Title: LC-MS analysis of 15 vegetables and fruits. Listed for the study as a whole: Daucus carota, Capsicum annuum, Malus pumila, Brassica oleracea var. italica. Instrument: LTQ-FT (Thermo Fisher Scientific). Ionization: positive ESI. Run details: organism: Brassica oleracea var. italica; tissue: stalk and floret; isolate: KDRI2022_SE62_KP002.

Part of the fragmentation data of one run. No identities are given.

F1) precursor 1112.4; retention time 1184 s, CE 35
mz	I(rel) (%)
931.9	100
648.7	35
619.3	31
427.1	15

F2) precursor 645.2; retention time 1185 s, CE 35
mz	I(rel) (%)
516.1	100
513.3	52
585.2	49
555.2	35
627.1	34
387.2	33
498.0	9
570.2	5
499.7	5
441.1	4

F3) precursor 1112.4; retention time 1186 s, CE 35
mz	I(rel) (%)
486.9	100
1112.0	85
781.1	70
426.8	56
648.8	43
456.8	37
930.9	18

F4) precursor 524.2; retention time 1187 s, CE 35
mz	I(rel) (%)
182.0	100
164.9	12
506.1	4

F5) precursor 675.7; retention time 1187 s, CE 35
mz	I(rel) (%)
658.3	100
630.6	83
546.8	63
559.8	49
507.6	31
336.0	25
493.9	23
615.7	20
528.1	19
656.0	18
566.8	13
611.3	9

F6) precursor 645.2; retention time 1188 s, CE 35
mz	I(rel) (%)
516.2	100
387.1	92
585.3	77
513.2	73
555.1	50
627.2	50
556.3	16
525.1	14
182.1	11
369.0	9
483.1	6
465.0	6
584.6	5
498.2	5

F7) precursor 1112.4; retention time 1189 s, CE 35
mz	I(rel) (%)
456.7	100
648.7	76
619.0	64
780.9	54
324.9	42
618.1	19
456.0	18

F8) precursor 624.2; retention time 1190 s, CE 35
mz	I(rel) (%)
606.7	100
426.6	88
589.0	44
456.7	39
588.4	29
474.8	27
324.8	20
605.5	20
442.5	17
343.1	15
295.0	13
418.3	10
444.7	9
381.9	8
443.3	7
574.6	6
264.8	6
424.8	5
472.9	5

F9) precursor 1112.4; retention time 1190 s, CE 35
mz	I(rel) (%)
486.7	100
649.3	97
456.7	82
912.3	63
667.1	52
618.8	32
342.7	27
930.4	22

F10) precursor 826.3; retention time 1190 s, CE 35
mz	I(rel) (%)
486.0	100
287.1	27
305.1	25
808.0	14
644.6	9
479.2	9
382.2	9
525.0	8
445.0	7
522.1	6
789.9	6
334.3	5
631.2	5
504.1	5
270.8	4
451.2	4

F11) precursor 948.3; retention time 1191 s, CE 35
mz	I(rel) (%)
646.1	100

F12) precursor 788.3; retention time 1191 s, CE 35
mz	I(rel) (%)
294.9	100
325.0	65
265.0	31
456.9	27
426.9	26
342.8	18
259.0	16
324.1	9
276.9	9
240.9	8
456.2	8
247.0	7
426.2	7
588.9	5
312.4	5
474.7	5
228.9	4

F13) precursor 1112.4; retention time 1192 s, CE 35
mz	I(rel) (%)
618.6	100
486.9	99
456.8	62
975.0	29
589.1	24
981.5	18
688.1	18
667.1	12

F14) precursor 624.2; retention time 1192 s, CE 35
mz	I(rel) (%)
606.7	100
588.8	67
427.0	32
342.9	20
264.9	19
474.6	19
456.8	19
294.9	10
324.9	8
456.1	6
445.1	6
475.3	5
587.7	4
313.0	4

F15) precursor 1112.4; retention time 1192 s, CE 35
mz	I(rel) (%)
486.6	100
618.9	64
457.6	44
650.1	34
427.5	26
781.2	20
1005.0	18
1031.8	16
456.8	15
582.7	9
666.8	8
325.0	6

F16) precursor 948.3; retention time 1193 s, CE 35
mz	I(rel) (%)
849.8	100

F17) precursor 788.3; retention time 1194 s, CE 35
mz	I(rel) (%)
295.0	100
324.9	69
456.8	35
426.9	31
265.0	29
342.8	23
258.9	15
588.6	10
247.0	9
277.0	9
240.9	7
229.0	6
485.1	6
770.1	5
474.4	5
425.8	4

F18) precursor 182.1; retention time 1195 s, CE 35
mz	I(rel) (%)
164.9	100
135.9	24

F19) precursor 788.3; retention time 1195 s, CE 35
mz	I(rel) (%)
294.9	100
324.8	69
426.8	48
265.0	34
456.8	34
342.8	22
258.9	14
312.8	11
485.2	10
276.9	9
588.9	8
246.8	8
295.9	7
325.7	5
241.0	5
770.2	5
457.9	5
229.0	4

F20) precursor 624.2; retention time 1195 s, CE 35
mz	I(rel) (%)
606.7	100
588.9	68
426.5	35
606.1	33
456.7	32
325.0	19
474.6	18
588.2	15
343.0	15
444.5	9
294.9	8
427.1	8
342.2	8
265.1	8
324.3	6
443.2	5
455.9	5
421.3	4
445.2	4

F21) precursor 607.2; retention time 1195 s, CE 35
mz	I(rel) (%)
426.2	100
589.0	100
575.1	30
485.6	23
561.6	16
434.1	12
570.3	12
397.4	11
520.9	11
384.0	9
461.1	9
230.2	6
501.1	6

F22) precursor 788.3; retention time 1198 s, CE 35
mz	I(rel) (%)
294.9	100
325.0	50
456.8	35
264.9	34
426.7	30
342.7	20
324.3	18
259.0	13
588.9	13
241.0	10
246.9	9
312.8	6
276.9	6
607.9	5
770.2	5
228.8	4

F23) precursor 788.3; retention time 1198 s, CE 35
mz	I(rel) (%)
295.0	100
324.8	70
426.8	36
456.9	32
265.0	29
342.7	18
258.9	16
485.3	13
241.1	10
588.8	9
246.9	8
276.9	8
312.7	5
608.0	5

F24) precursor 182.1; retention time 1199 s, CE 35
mz	I(rel) (%)
164.9	100
135.9	25

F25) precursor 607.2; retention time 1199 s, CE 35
mz	I(rel) (%)
588.6	100
589.3	41
424.4	25
475.1	22
212.9	14
478.3	13
433.3	13
548.3	12
347.0	10
324.9	8
276.9	8
517.5	8
373.1	6

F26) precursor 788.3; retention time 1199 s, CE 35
mz	I(rel) (%)
294.9	100
324.8	88
295.9	58
325.9	47
457.2	47
327.0	42
297.0	35
458.7	34
264.9	29
429.0	28
266.0	25
426.8	23
486.7	20
589.7	20
258.9	17
588.7	16
456.3	16
427.9	15
485.5	15
259.9	13
342.6	12
277.8	10
266.9	10
344.1	10
277.1	10
241.9	9
446.0	7
608.9	7
409.2	6
229.1	5
240.9	5
344.7	4
247.9	4
260.9	4
422.1	4

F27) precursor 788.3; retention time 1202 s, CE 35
mz	I(rel) (%)
294.9	100
324.8	67
426.8	41
456.7	35
265.0	32
342.8	17
259.0	17
485.4	14
588.7	11
277.0	10
312.8	9
247.0	7
324.0	6
341.9	5
229.0	5
474.8	5
608.1	4

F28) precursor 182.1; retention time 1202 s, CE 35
mz	I(rel) (%)
165.0	100
136.0	25

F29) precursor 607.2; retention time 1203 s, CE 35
mz	I(rel) (%)
547.6	100
519.9	96
589.1	73
425.9	52
456.5	44
325.3	40
531.1	39
276.3	39
346.3	39
480.8	31
588.4	28
295.7	23
420.7	11

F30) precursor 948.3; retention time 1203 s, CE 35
mz	I(rel) (%)
468.2	100

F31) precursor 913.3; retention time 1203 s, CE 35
mz	I(rel) (%)
894.9	100
323.1	32

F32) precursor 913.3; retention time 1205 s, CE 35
mz	I(rel) (%)
638.2	100

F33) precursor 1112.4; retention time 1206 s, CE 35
mz	I(rel) (%)
486.9	100
457.2	96
324.6	92
648.5	86
456.6	85
766.0	68
588.7	51
618.9	51
780.9	46
1095.3	44
666.7	40
485.8	37
809.6	32
446.0	31
468.3	29
930.9	21
518.4	19
715.2	18
750.9	18
646.8	16
455.8	7
427.2	7
967.9	7
454.7	6
450.5	5

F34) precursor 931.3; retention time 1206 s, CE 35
mz	I(rel) (%)
627.8	100
350.4	43

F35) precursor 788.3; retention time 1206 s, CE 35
mz	I(rel) (%)
324.8	100
295.0	97
295.9	84
326.1	55
427.1	55
297.0	47
265.0	35
457.0	34
327.1	32
459.0	25
427.8	21
344.1	21
458.1	20
426.3	19
428.9	19
260.2	17
486.2	15
265.7	15
312.9	14
249.0	14
267.1	13
315.1	12
259.2	11
731.4	11
258.3	11
241.6	10
446.7	10
475.6	9
589.9	9
342.9	9
772.3	8
647.8	8
246.8	8
261.1	8
313.9	8
610.1	8

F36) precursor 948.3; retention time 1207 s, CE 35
mz	I(rel) (%)
823.4	100
822.0	34
821.3	26
325.0	25

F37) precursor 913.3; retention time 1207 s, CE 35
mz	I(rel) (%)
526.2	100

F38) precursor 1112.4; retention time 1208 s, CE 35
mz	I(rel) (%)
486.8	100
487.6	91
647.4	89
649.3	73
648.6	59
620.3	48
791.4	44
589.3	40
618.9	37
324.8	35
468.9	33
456.8	32
667.0	28
482.6	24
340.7	24
780.9	17
981.3	17
666.2	16
426.7	16
779.9	15
443.1	15
471.2	15
309.4	15
849.0	14
455.3	10
433.1	10
501.8	8
343.4	7
798.5	7
799.2	6
355.2	6
431.1	5
913.0	5
966.2	4

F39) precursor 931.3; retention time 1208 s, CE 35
mz	I(rel) (%)
648.8	100
887.6	73

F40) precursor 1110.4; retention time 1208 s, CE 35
mz	I(rel) (%)
467.1	100
484.6	51
501.0	51
647.1	45
646.4	37
645.3	29
456.9	24
434.9	24
338.9	23
426.7	21
440.6	19
788.0	18
410.8	17
449.0	17
593.2	16
960.1	16
846.2	15
464.3	13
632.6	13
401.2	12
663.5	11
431.0	10
482.8	10
485.4	10
471.3	9
470.1	9
563.0	8
1091.8	8
519.1	8
387.3	8
778.1	7
982.8	7
598.7	7
617.2	7
784.2	6
611.1	6
